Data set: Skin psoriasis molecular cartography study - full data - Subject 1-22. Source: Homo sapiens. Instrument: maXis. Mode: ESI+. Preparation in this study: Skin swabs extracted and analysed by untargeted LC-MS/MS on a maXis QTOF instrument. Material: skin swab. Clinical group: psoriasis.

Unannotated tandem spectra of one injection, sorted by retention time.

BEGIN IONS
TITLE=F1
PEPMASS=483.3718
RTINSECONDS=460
97.1048 10
104.0444 9
125.0906 20
147.1203 7
189.1055 7
197.1116 5
200.1312 6
209.1100 5
211.1711 7
221.1419 11
227.1286 6
232.8777 1
240.2493 4
249.1496 6
250.1176 7
253.1867 7
265.2142 7
290.2878 6
307.1433 5
311.2568 6
322.3112 3
325.2696 5
336.2245 5
385.3246 6
439.3392 4
443.3329 5
465.3552 7
467.3306 6
481.3653 42
483.3707 100
END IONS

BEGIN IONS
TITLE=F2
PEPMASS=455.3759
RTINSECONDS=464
80.9517 15
83.0895 12
96.0550 14
107.0835 10
125.0963 10
139.1159 11
145.1006 10
169.0897 2
169.1275 10
171.1181 12
197.1413 8
199.1279 7
228.1308 11
239.2261 7
241.1907 13
243.1343 8
275.1867 5
276.1903 6
295.2469 13
307.1433 8
315.2521 8
355.2537 9
368.0927 7
383.3138 11
411.2260 8
418.2979 8
420.2489 8
453.3267 6
453.3570 5
455.3730 100
END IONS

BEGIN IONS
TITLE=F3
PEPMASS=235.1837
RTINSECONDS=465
86.0962 100
226.2308 7
END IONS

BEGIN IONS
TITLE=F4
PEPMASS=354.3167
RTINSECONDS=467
77.0069 9
81.0730 5
95.0141 4
99.0588 5
102.0431 5
107.0575 5
113.0800 6
129.0704 4
131.0889 6
145.1052 4
157.0812 4
211.0944 4
239.2155 4
253.2935 5
265.2329 4
289.2501 4
293.2606 4
293.2988 5
297.2064 4
313.2921 21
314.2884 4
329.2782 4
331.3027 99
331.3514 4
331.3817 7
332.3054 29
333.3058 22
349.3134 5
350.3173 3
354.3151 100
END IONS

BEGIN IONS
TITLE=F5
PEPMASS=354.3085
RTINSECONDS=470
99.0640 3
107.0516 5
147.0787 3
303.2677 3
313.2906 13
314.2959 10
331.3026 100
332.3066 26
333.3033 5
349.3112 9
END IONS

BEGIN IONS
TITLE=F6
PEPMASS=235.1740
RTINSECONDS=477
86.0968 100
END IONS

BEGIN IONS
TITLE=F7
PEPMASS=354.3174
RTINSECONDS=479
95.0880 9
111.0683 6
113.0827 7
117.0717 19
124.0493 7
125.1325 6
131.0880 12
132.0880 7
147.0821 7
209.0833 5
254.1306 5
279.1184 3
284.2901 5
294.1956 4
295.1440 7
295.2751 4
311.2863 6
313.2925 28
314.2915 8
329.2887 4
331.3037 88
332.2611 3
332.3052 24
337.0360 3
349.3167 3
350.2882 6
354.3205 100
END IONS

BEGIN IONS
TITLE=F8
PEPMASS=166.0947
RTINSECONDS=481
123.8974 3
124.0870 17
125.0680 3
127.0545 3
166.0967 100
END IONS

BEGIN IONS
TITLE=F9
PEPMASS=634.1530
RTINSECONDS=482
131.0684 2
170.0547 3
171.1324 3
207.0985 3
223.0636 6
224.0643 8
225.0457 6
227.0388 3
227.1312 2
245.1586 2
270.9745 3
283.0550 3
286.0066 5
287.0064 8
297.0788 4
299.0602 5
300.0656 3
301.0583 4
303.0521 3
356.0686 4
357.0721 11
358.0687 3
359.0550 3
360.0753 4
361.0247 4
362.0243 2
363.0390 2
371.0920 4
372.1049 7
373.1021 13
374.1048 17
375.1053 3
376.0769 3
447.1296 5
448.1164 4
634.1503 100
END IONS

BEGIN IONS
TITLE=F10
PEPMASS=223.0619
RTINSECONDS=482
199.9416 8
207.0411 16
209.0058 8
209.0282 6
223.0638 100
END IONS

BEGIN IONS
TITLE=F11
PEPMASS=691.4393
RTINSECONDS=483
209.0798 8
210.0821 2
211.0894 5
227.1287 5
236.1259 2
244.1556 3
245.1420 3
245.1583 3
250.1068 4
253.1053 3
298.2289 2
313.2835 2
314.2024 3
333.1674 4
337.1895 2
375.2134 2
395.2509 3
411.1826 2
415.2315 4
416.2421 3
435.1993 10
437.2056 4
483.3703 5
485.3617 2
503.3297 5
504.3289 3
504.3609 2
505.3391 12
506.3554 5
619.4659 2
636.5449 3
653.4571 4
664.9720 3
684.4263 2
689.4825 8
691.4403 100
END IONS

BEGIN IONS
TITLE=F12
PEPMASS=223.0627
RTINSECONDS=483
191.0010 29
200.9726 37
207.0341 24
210.0071 31
223.0665 100
END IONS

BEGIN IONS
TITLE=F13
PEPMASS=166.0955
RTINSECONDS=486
116.8364 1
124.0858 23
125.8510 3
148.0837 4
166.0968 100
END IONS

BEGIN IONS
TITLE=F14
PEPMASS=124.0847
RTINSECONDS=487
123.0913 8
123.9908 1
124.0357 15
124.0877 100
END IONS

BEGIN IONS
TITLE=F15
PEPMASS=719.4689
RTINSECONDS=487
96.0497 6
115.0810 6
130.0999 4
155.1097 5
216.1705 5
227.1266 15
247.1374 4
251.1780 5
277.0664 4
283.2650 5
295.1649 5
329.0678 6
329.1823 4
346.2744 4
353.2484 4
371.2478 5
377.2319 4
390.2240 4
391.2588 5
396.3570 4
422.3547 5
425.3819 5
437.2039 5
439.2218 5
445.2891 5
467.2558 6
477.3682 10
481.3015 5
531.3518 5
532.3628 5
532.3937 4
653.4206 5
672.7149 5
717.4898 19
717.5564 5
719.4705 100
END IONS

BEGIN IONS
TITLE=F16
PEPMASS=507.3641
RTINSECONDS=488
89.0552 18
110.0623 9
133.0848 21
143.1087 4
155.1087 6
171.0966 8
177.1053 11
195.0968 11
211.0844 8
229.1454 7
242.1710 8
243.1477 9
276.1492 8
283.1695 6
291.1530 4
304.0872 6
313.2906 8
379.2318 8
385.3725 5
404.2587 5
421.3239 2
425.1974 3
449.3289 6
469.3421 6
473.3532 4
481.2646 6
489.4335 3
499.8531 9
503.0760 7
505.3495 3
507.3669 100
END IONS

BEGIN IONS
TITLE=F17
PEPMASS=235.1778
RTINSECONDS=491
86.0977 25
87.0973 15
164.1234 9
172.1118 8
217.1117 6
235.1795 100
END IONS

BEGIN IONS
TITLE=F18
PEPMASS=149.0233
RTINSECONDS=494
121.0113 8
149.0218 100
END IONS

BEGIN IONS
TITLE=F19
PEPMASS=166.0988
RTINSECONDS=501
99.0940 3
123.0840 6
124.0862 21
166.0952 100
END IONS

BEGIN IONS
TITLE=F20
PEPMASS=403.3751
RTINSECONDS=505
89.0586 35
104.0686 19
111.1137 18
133.0840 25
134.0911 12
151.0948 100
155.0780 22
163.1400 25
213.0824 11
228.1384 16
241.0976 16
250.0661 6
277.1007 5
341.3475 16
401.1702 18
401.2187 7
401.3479 25
403.3735 62
END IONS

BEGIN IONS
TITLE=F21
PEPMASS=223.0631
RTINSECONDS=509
109.0753 17
163.9661 15
191.0082 37
195.9978 19
200.9734 21
207.0298 38
208.0289 16
223.0612 100
END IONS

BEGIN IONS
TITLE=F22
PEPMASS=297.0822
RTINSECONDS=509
166.0262 65
193.0472 42
227.0185 16
229.1148 14
236.1083 46
238.0708 32
248.9833 44
266.9932 100
283.0406 62
284.0328 43
285.0207 22
295.1729 45
295.1886 44
END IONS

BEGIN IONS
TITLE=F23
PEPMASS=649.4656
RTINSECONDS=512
99.0762 12
101.0706 38
105.0734 8
108.0909 7
171.0844 8
195.0969 11
211.0970 7
233.1716 10
249.1209 13
251.1373 7
259.1322 8
293.1938 8
295.1444 14
311.2832 7
325.3166 7
333.2126 14
337.8134 6
347.2282 9
348.2250 7
349.2576 7
351.2115 7
372.2494 8
393.2213 8
395.2495 9
445.2771 10
450.3318 9
452.3161 8
477.3611 12
562.4208 7
591.3361 6
603.4122 7
606.0471 7
611.4701 9
647.0142 7
647.4934 13
649.4637 100
END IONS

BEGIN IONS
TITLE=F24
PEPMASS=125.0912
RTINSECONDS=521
124.0436 1
124.0870 100
124.1412 1
125.0383 1
125.0882 21
END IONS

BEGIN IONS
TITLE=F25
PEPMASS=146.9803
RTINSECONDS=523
86.0982 16
104.0442 45
105.9527 15
123.9647 100
129.0298 13
146.9812 82
END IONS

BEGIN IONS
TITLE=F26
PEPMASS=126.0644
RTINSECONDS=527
75.9097 1
124.0838 4
126.0662 100
END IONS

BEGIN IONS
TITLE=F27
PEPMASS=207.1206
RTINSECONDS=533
148.0870 7
149.0739 6
165.1113 54
166.0936 32
166.1185 6
167.0983 6
207.1237 100
END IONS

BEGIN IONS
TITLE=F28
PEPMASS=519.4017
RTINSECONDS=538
130.0978 9
133.1070 5
163.1132 4
167.1089 5
190.9026 5
191.9028 5
208.9091 6
217.1149 8
263.1606 100
264.1659 12
307.1167 4
349.1666 5
372.1769 3
385.1500 4
404.2039 5
418.3059 5
440.9928 5
516.4747 6
519.4000 72
END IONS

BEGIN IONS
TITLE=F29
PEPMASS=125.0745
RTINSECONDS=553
124.0393 2
124.0869 100
125.0846 20
END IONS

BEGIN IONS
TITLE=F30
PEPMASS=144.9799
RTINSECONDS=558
103.0409 9
103.9551 10
104.0458 43
121.9678 92
122.9625 8
123.0120 3
129.0291 11
131.9637 20
144.9808 100
END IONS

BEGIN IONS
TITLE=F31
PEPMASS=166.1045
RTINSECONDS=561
124.0379 7
124.0862 100
125.0979 11
138.0289 8
148.0819 7
END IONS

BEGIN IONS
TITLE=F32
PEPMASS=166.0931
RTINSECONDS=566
81.0412 2
85.0387 1
121.0837 2
124.0878 18
125.0787 2
125.1000 1
148.0892 3
166.0962 100
END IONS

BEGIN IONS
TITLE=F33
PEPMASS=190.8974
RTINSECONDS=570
104.0454 70
105.0017 76
122.0195 100
148.0126 71
148.0683 90
164.9214 19
173.0337 90
END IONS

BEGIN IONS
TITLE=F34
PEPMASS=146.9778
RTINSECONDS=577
104.0466 37
121.9700 14
122.9713 9
123.9660 62
146.9810 100
END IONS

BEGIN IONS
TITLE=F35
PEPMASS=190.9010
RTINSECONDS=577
104.0046 100
125.0731 79
148.0090 70
163.1064 93
175.0839 93
END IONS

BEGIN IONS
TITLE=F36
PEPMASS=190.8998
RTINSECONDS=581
87.0125 47
104.0094 100
190.9025 48
END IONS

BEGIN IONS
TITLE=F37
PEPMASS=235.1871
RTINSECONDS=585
77.9882 7
86.0958 100
151.0123 27
168.0333 21
190.0166 19
190.9777 16
191.0915 19
192.0652 13
218.1149 17
END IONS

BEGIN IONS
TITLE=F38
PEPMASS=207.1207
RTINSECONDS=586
108.0790 2
147.0517 10
165.0968 8
166.1215 10
199.1452 4
207.1239 100
END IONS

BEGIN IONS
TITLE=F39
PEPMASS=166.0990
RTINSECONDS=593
93.8656 1
124.0848 15
125.0823 6
150.0535 2
166.0967 100
END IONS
